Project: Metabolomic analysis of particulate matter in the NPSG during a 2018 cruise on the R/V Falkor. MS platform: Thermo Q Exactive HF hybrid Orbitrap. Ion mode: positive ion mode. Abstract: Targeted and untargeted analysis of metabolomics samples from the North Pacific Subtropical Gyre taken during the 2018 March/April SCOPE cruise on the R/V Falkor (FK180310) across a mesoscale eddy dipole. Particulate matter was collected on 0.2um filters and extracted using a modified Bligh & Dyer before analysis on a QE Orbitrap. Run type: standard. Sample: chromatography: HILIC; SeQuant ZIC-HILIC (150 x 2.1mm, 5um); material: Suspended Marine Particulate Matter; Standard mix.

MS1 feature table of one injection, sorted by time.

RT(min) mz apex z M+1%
17.38 72.045 3.4e4 - -
17.39 167.154 3.4e4 - -
17.45 140.082 6.8e4 - -
17.53 172.133 3.4e4 - -
17.57 112.087 5.4e4 - -
17.57 139.087 4.0e4 - -
17.57 149.082 3.9e4 - -
17.57 225.037 3.6e4 - -
17.62 127.075 7.7e4 - -
17.62 456.959 4.1e4 - -
17.62 226.034 4.0e4 - -
17.62 199.992 3.5e4 - -
17.62 364.233 3.4e4 - -
17.62 523.896 3.4e4 - -
17.62 543.942 3.4e4 - -
17.64 237.911 4.5e4 - -
17.64 102.055 4.3e4 - -
17.64 308.170 3.9e4 - -
17.65 202.005 3.5e4 - -
17.67 183.032 7.6e4 - -
17.67 348.202 4.1e4 - -
17.67 117.091 3.8e4 - -
17.67 267.977 3.7e4 - -
17.67 324.202 3.4e4 - -
17.67 237.149 3.3e4 - -
17.68 140.082 5.9e4 - -
17.68 74.531 4.4e4 - -
17.68 544.939 4.0e4 - -
17.68 269.035 3.6e4 - -
17.68 255.123 3.4e4 - -
17.70 648.886 4.9e4 - -
17.70 603.894 4.0e4 1 58
17.74 279.159 3.4e4 - -
17.77 174.113 3.8e4 - -
17.79 240.998 1.5e5 - -
17.80 96.056 3.7e4 - -
17.82 289.000 3.9e4 - -
17.82 156.102 3.4e4 - -
17.82 232.155 3.4e4 - -
17.83 250.129 4.0e4 - -
17.83 310.988 3.9e4 - -
17.83 312.016 3.9e4 - -
17.83 163.133 3.5e4 - -
17.83 120.973 3.5e4 - -
17.85 649.883 4.9e4 - -
17.85 178.083 4.3e4 - -
17.86 211.097 3.6e4 - -
17.88 127.075 6.4e4 - -
17.89 151.075 3.4e4 - -
17.92 151.098 3.4e4 - -
17.94 202.040 4.7e4 - -
17.94 136.000 4.4e4 - -
17.94 327.001 3.9e4 - -
17.95 496.918 5.7e4 - -
17.97 183.036 7.0e4 - -
17.97 179.054 4.7e4 - -
17.97 112.062 4.5e4 - -
17.97 253.965 3.4e4 - -
17.98 97.001 3.5e4 - -
18.03 74.033 4.2e4 - -
18.03 167.154 3.4e4 - -
18.04 166.086 4.2e4 - -
18.06 96.056 4.2e4 - -
18.09 127.075 5.9e4 - -
18.09 72.045 3.6e4 - -
18.10 112.087 4.9e4 - -
18.10 278.212 3.6e4 - -
18.10 214.971 3.5e4 - -
18.10 116.953 3.5e4 - -
18.10 100.040 3.4e4 - -
18.10 180.102 3.4e4 - -
18.10 143.070 3.3e4 - -
18.12 118.986 4.7e4 - -
18.12 108.081 4.0e4 - -
18.12 227.302 3.7e4 - -
18.12 129.091 3.6e4 - -
18.12 336.326 3.5e4 - -
18.12 264.144 3.5e4 - -
18.13 183.032 6.9e4 - -
18.13 313.143 4.5e4 - -
18.13 153.077 4.1e4 - -
18.13 136.076 3.4e4 - -
18.15 330.965 3.3e4 - -
18.16 211.097 3.7e4 - -
18.18 229.016 3.5e4 - -
18.19 98.072 1.3e5 - -
18.19 157.028 8.4e4 - -
18.19 95.050 7.3e4 - -
18.19 185.081 4.1e4 - -
18.19 152.107 3.8e4 - -
18.19 84.019 3.8e4 - -
18.24 159.975 3.7e4 - -
18.25 127.075 7.3e4 - -
18.25 178.083 3.8e4 - -
18.27 112.086 4.2e4 - -
18.30 108.056 4.1e4 - -
18.30 225.038 3.7e4 - -
18.32 91.030 3.5e4 - -
18.33 603.894 4.1e4 - -
18.33 237.911 4.0e4 - -
